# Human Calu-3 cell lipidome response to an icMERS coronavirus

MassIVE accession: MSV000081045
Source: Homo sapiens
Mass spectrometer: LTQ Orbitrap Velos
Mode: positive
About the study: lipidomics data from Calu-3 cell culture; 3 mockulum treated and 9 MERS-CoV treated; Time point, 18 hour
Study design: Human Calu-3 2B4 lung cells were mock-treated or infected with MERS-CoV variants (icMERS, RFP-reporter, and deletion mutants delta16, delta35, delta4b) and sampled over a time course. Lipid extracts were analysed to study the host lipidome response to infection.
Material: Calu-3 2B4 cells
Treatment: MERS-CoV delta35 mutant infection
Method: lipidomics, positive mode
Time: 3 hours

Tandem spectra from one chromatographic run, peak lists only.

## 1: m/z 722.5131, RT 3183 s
strong (>30%): 364.282 359.299 184.027
medium (5-30%): 704.583 598.594 597.585 362.283 185.043
weak (<5%): 364.942 361.345 266.269

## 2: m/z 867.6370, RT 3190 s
strong (>30%): 809.662
medium (5-30%): 849.807 808.702 807.491 656.706 184.054
weak (<5%): 837.553 804.649 782.689 781.684 685.631 684.585 682.473 655.659 607.751 464.407

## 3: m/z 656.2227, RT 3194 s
strong (>30%): 608.232
medium (5-30%): 607.414 238.036 237.052
weak (<5%): 311.109

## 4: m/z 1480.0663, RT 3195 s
strong (>30%): 184.073
medium (5-30%): 185.077 125.000
weak (<5%): 186.077 98.984

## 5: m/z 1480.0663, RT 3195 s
strong (>30%): 760.641 759.663 758.691 722.711 721.640 720.639
medium (5-30%): 1421.104 943.843 942.808 904.850 774.726 773.671 772.692 736.728 735.642 734.744
weak (<5%): 1135.193 941.908 905.749 903.684 790.809 761.347 746.866 733.719

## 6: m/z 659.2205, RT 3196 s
strong (>30%): 239.076 238.080 237.079
medium (5-30%): 313.095 312.098 240.077 163.060
weak (<5%): 314.095 311.098 165.057 164.060

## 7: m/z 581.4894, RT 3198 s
strong (>30%): 563.595 279.302
medium (5-30%): 564.639 562.574 525.283 489.536 283.212 267.238 265.227 201.170 199.067 185.086
weak (<5%): 545.539 523.526 507.572 423.497 285.247 277.302 261.293 239.270 225.205 197.199 187.118 173.155 171.171 159.141 145.039 135.028

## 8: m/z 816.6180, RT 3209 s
strong (>30%): 184.073
medium (5-30%): 757.506 718.478 631.556 605.549
weak (<5%): 633.523 629.535 310.003 146.982 125.000 109.101

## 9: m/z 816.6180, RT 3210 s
strong (>30%): 631.645 605.623
medium (5-30%): 799.692 798.678 758.626 757.604 718.569 675.482 630.700 629.591 617.626 183.964
weak (<5%): 760.644 756.636

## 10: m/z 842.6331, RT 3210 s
strong (>30%): 784.664 657.647 184.000
medium (5-30%): 824.734 783.616 656.694 655.708
weak (<5%): 782.804 631.664 560.327 341.381

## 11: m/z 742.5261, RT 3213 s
strong (>30%): 601.509 184.073
medium (5-30%): 559.469 315.280 314.277 313.273 146.982
weak (<5%): 683.461 600.506 599.503 537.487 204.183 203.179 125.000 119.085 109.101 95.085

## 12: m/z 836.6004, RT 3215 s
strong (>30%): 651.634 184.016
medium (5-30%): 749.632 186.008 185.025
weak (<5%): 754.724 738.660 629.720 207.944
